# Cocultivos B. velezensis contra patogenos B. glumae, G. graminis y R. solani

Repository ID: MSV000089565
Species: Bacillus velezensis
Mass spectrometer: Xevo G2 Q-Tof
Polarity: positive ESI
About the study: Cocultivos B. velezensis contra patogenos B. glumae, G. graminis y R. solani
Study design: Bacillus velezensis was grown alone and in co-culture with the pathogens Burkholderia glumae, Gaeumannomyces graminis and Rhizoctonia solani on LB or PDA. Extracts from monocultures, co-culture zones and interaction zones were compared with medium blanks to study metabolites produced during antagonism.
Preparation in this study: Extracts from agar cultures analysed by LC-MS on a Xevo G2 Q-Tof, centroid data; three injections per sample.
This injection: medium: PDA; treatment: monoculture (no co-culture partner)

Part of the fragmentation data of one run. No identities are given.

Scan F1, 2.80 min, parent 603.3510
mz	I(rel)
603.3542	26
511.2990	11
493.2776	5
394.2120	4
381.2337	31
380.2264	100
378.2408	5
328.0653	6
288.1642	51
286.1833	10
208.1310	8
204.1072	13
133.0489	7
132.0478	4
119.0521	4

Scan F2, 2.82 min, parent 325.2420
mz	I(rel)
245.9017	5
227.8904	40
210.8782	10
209.8786	100

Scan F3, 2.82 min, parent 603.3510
mz	I(rel)
603.3505	30
559.3643	6
512.2951	6
511.2825	12
468.2746	5
423.2392	4
422.2373	11
401.2069	4
381.2268	20
380.2246	100
378.2401	9
369.9071	4
330.1733	14
302.1711	4
298.1710	4
289.1573	9
288.1603	26
266.1562	5
210.1022	4
205.1066	7
204.1010	15
182.1133	10
164.1072	5
129.0779	4

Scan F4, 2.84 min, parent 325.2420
mz	I(rel)
250.8954	4
227.8899	40
210.8809	8
209.8780	100
207.8863	11

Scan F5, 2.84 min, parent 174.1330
mz	I(rel)
159.1119	8
158.1017	38
156.0824	4
145.0918	9
144.0835	100
143.0743	29
132.0869	5
131.0755	16
130.0691	54
128.0663	8
128.0521	22
127.0584	8
118.0782	6
118.0686	20
117.1449	8
117.0647	11
117.0565	9
117.0528	5
116.0602	9
115.0596	22
112.0691	10
106.0671	10
104.0523	9
91.0615	7
89.0449	4
79.0570	5

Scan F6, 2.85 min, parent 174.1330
mz	I(rel)
170.0958	7
166.0728	5
163.0576	12
159.1066	22
158.1025	75
157.0999	6
157.0912	6
151.0541	5
146.1029	11
145.0869	11
144.0837	100
143.0774	32
132.0865	20
131.0763	13
131.0544	4
130.0687	79
128.0587	30
127.0570	26
118.0665	41
117.0639	93
116.0490	8
115.0575	36
112.0689	10
106.0682	24
105.0751	7
105.0680	5
105.0572	5
104.0546	15
103.0567	10
103.0492	7
92.0618	4
91.0578	27
90.0492	7
89.0415	5
82.0340	4
79.0618	4

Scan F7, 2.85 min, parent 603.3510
mz	I(rel)
603.3532	18
563.3565	8
512.2811	6
511.2994	11
486.7781	9
467.2728	8
390.2356	6
382.2293	22
381.2339	38
380.2582	9
380.2249	100
376.2461	7
352.1870	5
350.1724	11
341.1711	5
330.1624	7
328.1593	14
324.1645	5
289.1678	10
288.1642	32
287.1773	5
270.1919	13
270.1502	21
268.1796	5
236.1289	13
220.1276	17
208.0998	9
207.9923	5
205.1113	16
204.1067	15
181.1044	5
172.0762	6
164.1119	5
125.0932	10
108.0818	7
88.0420	5

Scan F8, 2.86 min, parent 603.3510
mz	I(rel)
603.3455	19
585.3299	17
526.7269	5
523.3338	5
512.2872	6
511.2868	5
511.2581	5
496.1825	5
472.2624	5
449.2578	5
411.2781	5
381.2378	27
380.4253	8
380.2241	100
380.1836	7
379.2624	6
378.2354	18
369.1893	7
366.1893	15
348.1968	6
339.1826	6
330.1794	12
310.1982	5
302.1862	6
288.1634	37
286.1883	8
267.1902	6
257.0320	6
233.0344	4
175.1341	5
164.1130	9
162.0902	6
159.1188	9
155.9873	5
148.1138	4
129.0731	5

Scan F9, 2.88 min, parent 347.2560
mz	I(rel)
347.2519	13
175.1363	12
174.1319	100
159.1086	9
158.1008	15
145.0931	11
144.0842	10
134.0993	6
132.0838	29
131.0775	5
118.0685	11
117.0612	8
106.0704	4
91.0577	5

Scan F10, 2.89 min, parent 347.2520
mz	I(rel)
347.2488	8
331.2207	5
175.1346	10
174.1323	100
159.1065	12
158.1013	11
145.0910	16
144.0853	11
132.0842	32
118.0697	10
117.0643	5

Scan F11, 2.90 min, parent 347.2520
mz	I(rel)
347.2534	13
317.2098	8
317.1907	4
175.1357	14
174.1323	100
159.1067	9
158.1006	15
144.0826	9
134.0992	5
132.0845	29
118.0679	10

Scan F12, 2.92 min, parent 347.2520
mz	I(rel)
347.2560	14
332.2299	7
185.1089	7
175.1411	8
175.1241	5
174.1321	100
159.1054	11
158.1038	12
144.0843	16
132.0834	27
118.0673	9
117.0597	7

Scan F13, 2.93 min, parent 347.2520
mz	I(rel)
331.2196	5
317.2063	16
200.1409	6
182.0857	11
175.1324	11
174.1328	100
159.1081	10
158.1009	12
146.0996	6
145.0903	7
144.0833	10
141.0757	7
134.0987	13
132.0841	27

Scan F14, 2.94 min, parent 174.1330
mz	I(rel)
151.0548	5
149.0271	56
144.0818	5
131.0629	7
130.0686	7
128.0655	11
121.0316	66
117.0642	6
115.0579	6
93.0373	100
91.0584	7
65.0415	61

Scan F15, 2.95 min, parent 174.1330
mz	I(rel)
150.0301	8
149.0263	68
144.0882	8
132.0886	7
130.0594	13
122.0344	7
121.0323	80
94.0392	7
93.0366	100
65.0414	50

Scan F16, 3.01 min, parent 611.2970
mz	I(rel)
611.2950	95
532.2336	5
457.9967	8
421.1925	9
392.2400	8
391.2294	100
389.2234	18
361.2166	4
339.7538	5
321.1309	5
305.2026	8
299.2671	8
247.0727	13
246.0751	9
245.0652	55
244.0506	11
243.0551	42
235.1599	5
230.0989	7
227.0613	5
213.0881	17
203.0796	6
167.1034	6
145.0307	4
134.0677	4
131.0863	5
124.9429	4
123.0769	4
107.0590	5
91.0530	6

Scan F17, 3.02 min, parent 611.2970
mz	I(rel)
611.2948	100
585.3307	5
576.3314	4
558.2695	7
514.9566	4
506.0603	4
474.4274	5
397.0769	6
392.2295	22
391.2325	59
390.2929	4
389.2181	18
305.1748	4
293.1213	6
273.0629	4
266.1997	4
264.1321	4
246.0740	7
245.0700	75
244.0566	8
243.0571	16
243.0405	9
227.0797	4
227.0612	15
213.0918	7
204.1117	4
195.1234	4
184.1717	4
183.0844	16
183.0233	4
131.0915	4
123.0502	6
117.0589	4
103.0573	4
91.0514	4
79.0542	4

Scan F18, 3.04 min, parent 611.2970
mz	I(rel)
611.2952	79
608.8931	15
606.2620	8
517.7795	7
422.1990	7
421.1778	12
406.7126	20
393.2415	11
392.2320	33
391.2318	100
390.2203	12
389.2077	6
363.1947	6
345.3033	14
344.9659	28
316.1068	9
305.1725	6
277.1669	11
261.2587	8
245.0693	58
243.0474	28
228.8996	6
227.0700	6
227.0515	19
223.1208	6
187.9697	8
179.1077	6
175.0801	8
175.0230	7
156.0961	7
155.0517	6
150.0677	6
133.0647	7
123.0476	6
107.0471	9
77.0445	7

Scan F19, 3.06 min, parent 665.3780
mz	I(rel)
665.3804	100
621.3911	75
604.3873	6
603.3926	11
558.8568	6
504.6858	7
487.3248	24
486.3136	36
486.2960	12
485.3095	82
470.2361	8
468.3101	5
443.3595	6
441.3130	12
424.2776	7
389.2546	21
388.6826	6
387.2856	7
356.9041	5
337.0270	7
297.9962	6
232.1435	6
203.0668	15
203.0532	9
201.0438	17
187.1137	6
157.1039	6
155.0881	7
139.0742	5
135.0813	11
133.1061	9
131.0970	6
119.0927	8
95.0899	7
95.0827	5
93.0725	37

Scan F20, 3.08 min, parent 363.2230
mz	I(rel)
363.2204	100
356.2202	10
345.2427	6
340.8791	6
289.0860	6
287.1748	5
245.1176	9
243.9185	5
232.0853	7
227.8843	8
221.0994	8
216.1312	9
212.1110	6
209.8096	14
209.1360	6
185.1181	5
167.0719	6
164.0692	6
158.0988	6
148.0663	8
147.1240	6
142.0063	7
141.0807	7
139.1240	6
131.0738	12
129.0712	12
128.0608	12
122.1079	6
120.0930	5
117.0695	6
111.0549	6
106.0674	13
105.0744	5
96.0759	7
91.0634	8
85.0769	5

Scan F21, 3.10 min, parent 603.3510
mz	I(rel)
603.3507	18
532.8754	6
515.3027	7
512.2846	5
511.4593	4
511.3056	7
500.2566	6
494.2786	4
493.2773	4
458.2323	5
443.1123	4
422.2206	14
407.0031	5
384.1922	4
381.2302	28
380.2232	100
352.2256	6
330.1800	9
322.1773	5
288.1616	13
282.7973	11
267.1583	7
230.0824	4
205.1075	9
204.1149	18
199.1584	5
196.1280	7
170.0795	11
169.1020	7
155.0804	9
97.1040	4

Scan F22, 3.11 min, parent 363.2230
mz	I(rel)
363.2212	100
330.2202	5
328.9594	5
295.8820	5
288.8621	6
282.1122	5
277.8624	5
271.1540	5
270.3027	5
258.9047	5
246.0178	6
227.8970	7
209.1009	11
197.0326	11
190.0687	6
185.1325	12
174.1396	6
168.0915	5
166.0839	5
165.0419	5
163.1120	5
117.0784	5
109.0304	5
105.0343	6
93.0697	5
91.0540	15
79.0546	5
78.0478	12

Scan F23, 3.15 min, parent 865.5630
mz	I(rel)
865.5599	100
775.6262	1
718.4883	1
717.4564	1
672.4288	1
629.4347	1
586.4057	1
585.3876	1
568.3189	1
567.6280	1
567.3175	2
524.2850	1
523.2854	9
497.3566	1
487.7895	1
481.2805	1
479.2493	7
437.2438	1
436.4405	1
436.2338	2
435.2257	12
392.2086	1
391.2000	13
376.8942	1
349.2001	2
348.1854	1
348.1608	1
347.1748	12
305.1551	1
304.1511	1
303.1482	6
261.1421	1
259.1231	2
259.1074	2
215.0961	1

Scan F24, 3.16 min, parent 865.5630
mz	I(rel)
865.5624	100
759.6514	1
724.5815	1
630.4198	2
585.3901	1
569.3279	1
567.3039	3
523.2858	3
481.2623	1
480.2554	1
479.2517	9
456.1615	1
437.2391	1
436.2353	2
435.2272	16
393.2136	2
392.2039	2
391.2023	14
349.2007	1
348.1725	1
347.1729	11
303.1464	5
261.1312	2
259.1207	3
215.1021	1

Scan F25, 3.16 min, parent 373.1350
mz	I(rel)
344.0892	16
343.0860	100
328.0637	7
325.0752	5
315.0917	5
300.0676	13
299.0622	6
297.0807	9
271.0666	9
211.0280	9
183.0334	12

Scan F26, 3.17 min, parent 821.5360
mz	I(rel)
821.5359	100
673.4534	1
643.6426	1
610.9401	1
585.4044	1
541.3798	1
524.2975	1
523.2875	3
498.3520	1
497.3539	1
480.2606	2
479.2546	6
438.2374	1
437.2610	1
436.2334	4
435.2266	9
393.2213	2
392.2099	3
391.2014	11
349.1844	1
348.1825	1
347.1740	10
306.1611	1
305.1631	1
304.1554	1
303.1475	8
264.8214	1
259.1233	4
217.1002	1

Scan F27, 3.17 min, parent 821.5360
mz	I(rel)
821.5351	100
805.7585	1
715.4415	1
630.4224	1
629.4446	2
586.4175	1
585.3994	3
541.3810	1
524.2838	1
523.2822	5
481.2690	2
480.2626	1
479.2541	8
454.3256	1
453.3144	2
437.2382	3
435.2234	14
393.2207	3
392.2120	2
391.1969	10
349.1858	2
348.1737	1
347.1724	11
305.1620	1
304.1543	1
303.1480	8
261.1466	1
259.1207	4
215.0924	1

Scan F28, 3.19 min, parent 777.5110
mz	I(rel)
777.5079	100
674.3649	1
629.4161	1
589.1075	1
585.6823	1
585.4158	1
567.3051	1
541.3701	1
480.2434	1
479.2585	7
438.2427	1
437.2397	1
436.2319	1
435.2281	10
409.3023	1
393.2119	4
392.2106	2
391.2012	12
383.9545	1
349.1843	2
348.1822	1
347.2505	1
347.1740	13
335.9892	1
305.1626	1
304.1407	1
303.1472	12
261.1331	1
260.1226	1
259.1212	7
215.0954	1

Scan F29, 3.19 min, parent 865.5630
mz	I(rel)
865.5609	100
703.6698	1
655.3514	1
625.2100	1
613.3470	1
586.3929	1
585.3942	1
567.3123	2
539.3411	1
524.2809	1
523.2802	6
481.2725	1
480.2584	2
479.2509	4
437.2406	1
436.2341	2
435.2261	11
393.2177	1
392.2131	1
391.2003	9
349.1857	1
347.1742	7
305.1601	1
303.1464	4
259.1208	3
116.0511	1

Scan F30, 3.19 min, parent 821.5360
mz	I(rel)
821.5347	100
729.2836	1
630.4472	2
629.4301	1
611.3434	1
585.4173	1
541.3824	1
525.2852	1
523.2830	3
480.2589	1
479.2547	9
437.2339	1
435.2258	16
394.2377	1
393.2051	1
392.2293	1
391.2002	9
349.1934	2
348.1763	3
347.1743	11
305.1624	1
303.1454	8
262.1411	1
260.1279	1
259.1214	3

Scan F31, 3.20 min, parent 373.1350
mz	I(rel)
344.0884	15
343.0870	100
328.0698	8
315.0937	6
300.0697	10
299.0621	7
297.0813	11
283.0695	8
271.0626	11
228.0410	5
211.0295	6
183.0307	14
135.0481	7

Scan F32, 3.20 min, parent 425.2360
mz	I(rel)
425.2381	100
413.9202	7
388.0542	10
365.8026	8
347.8218	24
339.7074	8
313.1765	11
306.0249	8
304.3040	6
301.1982	34
276.9001	7
274.1582	7
273.1515	7
265.9913	9
262.1588	8
261.1139	9
259.1353	6
259.1019	38
259.0816	6
231.1422	17
231.1034	18
224.1551	7
217.1261	30
211.1358	7
205.0917	13
201.0474	6
192.0833	7
186.1030	6
175.0730	6
174.1336	9
171.0942	7
159.1055	7
134.0620	7
130.0580	7
117.0661	7
103.0575	8

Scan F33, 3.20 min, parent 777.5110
mz	I(rel)
777.5084	100
586.4083	1
585.4046	1
567.2988	1
541.3846	1
497.3477	1
482.2781	1
480.2560	2
479.2479	7
438.2430	1
436.2373	2
435.2278	11
393.2158	2
392.1994	2
391.2015	17
349.1868	3
348.1717	1
347.1744	16
305.1655	3
303.1475	10
261.1243	1
259.1194	7
215.0942	2

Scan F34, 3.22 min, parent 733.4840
mz	I(rel)
733.4824	100
685.3841	1
629.4463	2
541.3809	2
523.2869	3
497.3521	2
437.2451	4
436.2292	4
435.2275	13
393.2096	2
392.2069	2
391.2025	27
349.1868	4
348.1815	4
347.1746	30
305.1585	4
304.1485	3
303.1466	22
261.1380	2
259.1226	7
215.0956	4
215.0836	1

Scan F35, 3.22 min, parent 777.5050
mz	I(rel)
777.5071	100
585.4088	1
567.3113	2
567.2853	1
541.3787	2
497.3574	1
481.2587	3
480.2559	2
479.2505	11
437.2400	1
436.2308	3
435.2272	15
393.2086	3
392.2049	3
391.2009	21
349.1872	2
348.1817	2
347.1732	18
305.1632	1
305.1468	1
303.1439	10
261.1387	4
259.1211	8
215.0878	2

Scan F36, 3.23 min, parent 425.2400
mz	I(rel)
425.2370	100
368.2976	6
347.8235	10
331.2283	6
324.3254	3
320.2467	4
319.8708	6
313.1791	11
311.2882	3
297.1796	4
265.1363	3
262.1905	3
260.1070	8
259.1359	11
259.0999	41
255.1173	3
245.1414	3
241.0928	9
241.0096	3
238.9750	3
232.1474	3
231.1509	5
231.1048	3
219.1086	4
213.0939	3
205.0854	10
193.0483	3
191.1139	4
189.0908	4
174.1356	3
170.1052	3
163.1222	3
163.0728	5
158.0963	3
136.9266	3
134.0415	5

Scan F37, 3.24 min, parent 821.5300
mz	I(rel)
821.5355	100
523.2805	2
497.3657	1
480.2555	2
479.2520	9
437.2408	1
436.2361	1
435.2256	11
393.2147	2
392.2010	3
391.2022	11
349.1912	2
347.1742	16
305.1682	1
303.1484	6
259.1245	3
215.0920	1

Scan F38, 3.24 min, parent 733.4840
mz	I(rel)
733.4816	100
611.4557	1
585.4011	1
524.2805	2
523.2798	1
437.2386	1
436.2253	1
435.2262	10
393.2117	3
392.1987	1
391.1998	18
349.1917	4
349.1701	1
348.1750	3
347.1723	20
305.3625	1
305.1520	1
304.1482	2
303.1480	20
261.1373	2
260.1237	2
259.1207	11
215.0915	2

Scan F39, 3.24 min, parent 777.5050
mz	I(rel)
777.5077	100
629.4426	2
567.3127	1
541.3927	1
481.2685	1
479.2517	8
437.2502	1
436.2249	2
435.2292	13
393.2222	1
392.2048	2
391.2010	19
349.1961	3
349.1798	1
348.1792	2
347.1747	16
305.1662	2
303.1461	11
261.1364	1
259.1195	9
215.0961	2

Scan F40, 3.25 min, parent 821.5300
mz	I(rel)
821.5378	100
783.2106	1
611.3359	1
567.3131	2
541.3734	1
525.2968	1
524.2712	1
523.2987	1
523.2742	5
497.3373	1
481.2729	1
480.2567	1
479.2568	7
437.2476	2
436.2210	1
435.2275	8
393.2163	2
392.2037	1
391.2527	1
391.1978	14
349.1809	1
348.1818	1
347.1759	11
305.1574	1
303.1456	9
259.1180	3
215.0995	1
171.0584	1
